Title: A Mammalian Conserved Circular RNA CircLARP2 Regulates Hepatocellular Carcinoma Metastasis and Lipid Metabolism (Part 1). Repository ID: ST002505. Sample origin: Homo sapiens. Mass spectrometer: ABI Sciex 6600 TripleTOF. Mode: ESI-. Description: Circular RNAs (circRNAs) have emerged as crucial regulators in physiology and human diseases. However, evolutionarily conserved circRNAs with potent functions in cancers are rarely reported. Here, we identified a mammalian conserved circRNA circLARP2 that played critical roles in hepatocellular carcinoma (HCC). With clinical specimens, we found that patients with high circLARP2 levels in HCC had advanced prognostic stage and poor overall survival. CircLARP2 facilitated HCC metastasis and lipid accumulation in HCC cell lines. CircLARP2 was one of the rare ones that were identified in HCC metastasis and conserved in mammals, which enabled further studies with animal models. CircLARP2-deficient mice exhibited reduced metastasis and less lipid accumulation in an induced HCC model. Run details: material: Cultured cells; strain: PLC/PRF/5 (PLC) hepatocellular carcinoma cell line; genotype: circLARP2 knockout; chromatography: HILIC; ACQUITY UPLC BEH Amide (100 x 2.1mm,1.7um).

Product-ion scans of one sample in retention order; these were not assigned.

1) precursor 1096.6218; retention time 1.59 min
mz = [726.537, 353.054, 726.567, 267.083, 281.230, 354.042, 354.066, 355.034, 365.110, 727.545]
intensity = [100, 61, 31, 15, 15, 15, 15, 15, 15, 15]

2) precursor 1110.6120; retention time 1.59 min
mz = [353.041, 1110.628, 1096.605, 1096.647, 354.045, 365.108, 379.085, 1096.526, 1097.634]
intensity = [100, 70, 26, 26, 9, 9, 9, 9, 9]

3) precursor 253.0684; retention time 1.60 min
mz = [115.041, 171.138, 59.013, 61.990, 79.955, 137.021, 157.120, 57.973, 71.048, 75.006, 79.959, 108.018, 111.003, 157.085, 170.993, 172.982, 172.993]
intensity = [100, 8, 5, 5, 5, 5, 5, 3, 3, 3, 3, 3, 3, 3, 3, 3, 3]

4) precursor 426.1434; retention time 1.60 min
mz = [129.056, 391.001, 353.043, 115.044]
intensity = [100, 21, 14, 4]

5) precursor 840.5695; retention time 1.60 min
mz = [766.545, 129.059, 744.565, 303.231, 790.499, 790.527, 108.896, 353.059, 390.998, 744.515, 745.539, 766.596, 767.530, 781.518, 790.578]
intensity = [100, 42, 25, 17, 17, 17, 8, 8, 8, 8, 8, 8, 8, 8, 8]

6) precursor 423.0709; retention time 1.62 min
mz = [122.060, 255.231, 287.137, 107.035, 108.045, 121.051, 114.036, 61.985, 90.934, 107.045, 150.049, 215.983, 250.058, 90.940, 92.048, 110.978, 117.031, 119.936, 121.942, 129.050, 136.032, 138.051, 166.048, 169.084, 169.102, 171.989, 174.042, 215.995]
intensity = [100, 76, 56, 45, 45, 45, 34, 23, 23, 23, 23, 23, 23, 11, 11, 11, 11, 11, 11, 11, 11, 11, 11, 11, 11, 11, 11, 11]

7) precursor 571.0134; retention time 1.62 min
mz = [375.030, 129.059, 353.048, 267.081, 287.133, 169.101, 183.065, 281.093, 376.005, 377.033, 432.967, 433.233]
intensity = [100, 33, 33, 22, 22, 11, 11, 11, 11, 11, 11, 11]

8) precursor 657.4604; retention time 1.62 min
mz = [539.419, 255.116, 375.022, 255.127, 281.098, 353.054, 354.039, 376.040, 580.414]
intensity = [100, 67, 67, 33, 33, 33, 33, 33, 33]

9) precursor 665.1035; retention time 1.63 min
mz = [375.027, 513.050, 527.069, 539.415, 657.469, 376.024, 382.281, 460.015, 516.966, 657.498]
intensity = [100, 19, 19, 19, 19, 9, 9, 9, 9, 9]

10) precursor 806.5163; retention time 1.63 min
mz = [732.575, 806.525, 754.594, 61.989, 375.011, 666.054, 732.540, 756.545, 115.037, 115.047, 480.299, 517.151, 665.336, 724.515, 729.512, 730.541, 731.559, 732.601]
intensity = [100, 63, 47, 31, 31, 31, 31, 31, 16, 16, 16, 16, 16, 16, 16, 16, 16, 16]

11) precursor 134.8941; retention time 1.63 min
mz = [99.925, 92.026, 93.031, 107.033, 66.018, 106.046, 107.051, 61.986, 65.020, 66.007, 77.043, 108.036]
intensity = [100, 60, 60, 60, 40, 40, 40, 20, 20, 20, 20, 20]

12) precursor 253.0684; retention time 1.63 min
mz = [115.041, 99.928, 137.026, 61.986, 107.036, 113.023, 134.889, 157.124, 171.137]
intensity = [100, 14, 14, 7, 7, 7, 7, 7, 7]

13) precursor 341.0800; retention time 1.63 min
mz = [59.013, 115.052, 122.954, 129.056, 146.079, 42.003, 61.985, 92.930, 95.936, 96.939, 115.024, 115.039, 129.061, 139.981, 147.057, 189.012, 211.012, 275.099]
intensity = [100, 50, 50, 50, 50, 25, 25, 25, 25, 25, 25, 25, 25, 25, 25, 25, 25, 25]

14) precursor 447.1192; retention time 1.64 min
mz = [287.140, 353.043, 80.919, 115.039, 134.052, 157.078, 169.097, 129.057, 158.023, 255.118, 341.091, 59.018, 61.988, 78.918, 114.035, 130.057, 132.010, 137.067, 165.038, 174.046, 211.139, 254.219, 255.105, 281.055, 282.053, 311.067, 311.087, 344.082]
intensity = [100, 69, 55, 41, 41, 41, 41, 27, 27, 27, 27, 14, 14, 14, 14, 14, 14, 14, 14, 14, 14, 14, 14, 14, 14, 14, 14, 14]

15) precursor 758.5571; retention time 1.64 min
mz = [758.567, 698.549, 698.586, 174.055, 281.234, 281.253, 355.068, 375.024, 685.508, 169.097, 269.246, 279.219, 287.128, 327.224, 353.038, 447.096, 506.306, 536.479, 536.505, 685.548, 698.508, 740.521]
intensity = [100, 35, 35, 23, 23, 23, 23, 23, 23, 12, 12, 12, 12, 12, 12, 12, 12, 12, 12, 12, 12, 12]

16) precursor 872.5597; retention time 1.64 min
mz = [115.039, 798.599, 141.015, 129.056, 742.534, 758.524, 281.246, 685.526, 698.552, 742.565, 758.540, 798.551, 253.212, 271.814, 685.548, 699.544, 728.526, 758.412, 758.459, 758.594, 759.477, 759.531, 790.519, 790.550, 799.615, 854.480]
intensity = [100, 29, 24, 18, 18, 18, 12, 12, 12, 12, 12, 12, 6, 6, 6, 6, 6, 6, 6, 6, 6, 6, 6, 6, 6, 6]

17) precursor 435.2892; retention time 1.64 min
mz = [375.030, 376.034, 167.013, 110.987, 78.962, 377.021, 61.992, 129.057, 267.271, 353.048, 78.921, 134.053, 192.047, 267.090, 271.075, 373.852]
intensity = [100, 16, 13, 8, 4, 4, 3, 3, 3, 3, 2, 2, 2, 2, 2, 2]

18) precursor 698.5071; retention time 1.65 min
mz = [698.515, 375.030, 279.233, 253.221, 435.288, 536.498, 89.025, 113.023, 119.034, 616.465, 161.046, 167.006, 192.043, 243.077, 251.206, 255.224, 281.242, 287.128, 353.038, 376.034, 417.227, 435.253, 436.268, 462.305, 492.933]
intensity = [100, 41, 29, 17, 17, 17, 11, 11, 11, 11, 6, 6, 6, 6, 6, 6, 6, 6, 6, 6, 6, 6, 6, 6, 6]

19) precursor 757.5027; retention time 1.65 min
mz = [757.492, 281.244, 282.246, 698.500, 698.526, 253.216, 268.235, 279.230, 390.995, 698.460, 698.541, 699.503, 739.501, 59.007, 207.006, 269.246, 354.039, 391.012, 392.001, 536.485, 671.443, 698.404, 698.571, 699.537]
intensity = [100, 60, 60, 60, 60, 40, 40, 40, 40, 40, 40, 40, 40, 20, 20, 20, 20, 20, 20, 20, 20, 20, 20, 20]

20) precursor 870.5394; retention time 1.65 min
mz = [870.528, 111.018, 168.062, 796.563, 796.603, 115.039, 757.495, 757.534, 757.561, 758.579, 788.505, 818.552, 129.053, 141.013, 281.249, 307.242, 307.262, 715.503, 740.514, 744.549, 757.457, 793.536, 796.527, 820.543]
intensity = [100, 64, 64, 51, 39, 26, 26, 26, 26, 26, 26, 26, 13, 13, 13, 13, 13, 13, 13, 13, 13, 13, 13, 13]

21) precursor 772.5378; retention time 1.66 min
mz = [327.237, 712.489, 281.247, 462.296, 282.251, 283.255, 309.271, 191.176, 249.181, 251.202, 281.218, 283.229, 311.285, 328.229, 407.251, 713.499]
intensity = [100, 37, 35, 35, 34, 19, 10, 5, 5, 5, 5, 5, 5, 5, 5, 5]

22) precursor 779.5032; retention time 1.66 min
mz = [772.501, 772.572, 729.566, 772.615, 281.251, 327.229, 705.511, 705.549, 773.498, 773.549, 255.237, 282.249, 283.253, 303.231, 353.038, 375.019, 728.557, 729.536, 730.542, 730.564, 773.033, 773.564, 61.988, 129.056, 281.232, 283.239, 289.952, 304.221]
intensity = [100, 74, 42, 26, 19, 19, 19, 19, 19, 19, 13, 13, 13, 13, 13, 13, 13, 13, 13, 13, 13, 13, 6, 6, 6, 6, 6, 6]

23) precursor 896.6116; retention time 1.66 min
mz = [115.040, 353.057, 822.574, 129.056, 375.033, 723.502, 729.547, 766.522, 779.477, 779.516, 779.567, 850.510, 110.900, 111.011, 136.873, 375.000, 718.518, 724.485, 766.499, 766.553, 779.614, 822.534, 822.618, 868.536]
intensity = [100, 75, 75, 50, 50, 50, 50, 50, 50, 50, 50, 50, 25, 25, 25, 25, 25, 25, 25, 25, 25, 25, 25, 25]

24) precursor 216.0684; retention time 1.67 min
mz = [61.988, 72.005, 107.039, 108.055, 145.035]
intensity = [100, 50, 50, 50, 50]

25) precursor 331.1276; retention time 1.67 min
mz = [61.985, 129.054, 59.012, 163.046, 174.061]
intensity = [100, 100, 50, 50, 50]

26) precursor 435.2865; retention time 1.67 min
mz = [375.025, 435.283, 167.011, 376.032, 78.958, 110.983, 267.267, 271.082, 377.025, 59.013, 78.922, 115.035, 129.048, 403.254]
intensity = [100, 23, 15, 12, 9, 6, 6, 6, 6, 3, 3, 3, 3, 3]

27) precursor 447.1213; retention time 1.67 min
mz = [375.033, 167.008, 255.107, 287.133, 435.283, 447.124, 129.050, 169.101, 267.269, 281.056, 311.079, 355.071, 376.021, 61.991, 80.915, 114.032, 134.044, 157.076, 172.991, 174.044, 211.129, 250.045, 255.231, 279.231, 376.035, 377.025, 388.070, 403.249]
intensity = [100, 45, 45, 45, 45, 45, 30, 30, 30, 30, 30, 30, 30, 15, 15, 15, 15, 15, 15, 15, 15, 15, 15, 15, 15, 15, 15, 15]

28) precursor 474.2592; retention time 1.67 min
mz = [281.244, 287.150, 354.050, 376.040, 391.004, 474.258, 134.037, 150.051, 191.995, 287.126, 355.055, 375.011, 377.030, 391.999, 447.109]
intensity = [100, 28, 28, 28, 28, 28, 14, 14, 14, 14, 14, 14, 14, 14, 14]

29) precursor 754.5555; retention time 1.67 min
mz = [754.548, 754.564, 672.514, 702.525]
intensity = [100, 67, 33, 33]

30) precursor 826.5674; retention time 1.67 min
mz = [752.562, 776.565, 752.589, 754.475, 754.537, 754.560, 303.234, 688.540, 702.510, 744.569, 774.510, 826.561]
intensity = [100, 75, 50, 50, 50, 50, 25, 25, 25, 25, 25, 25]
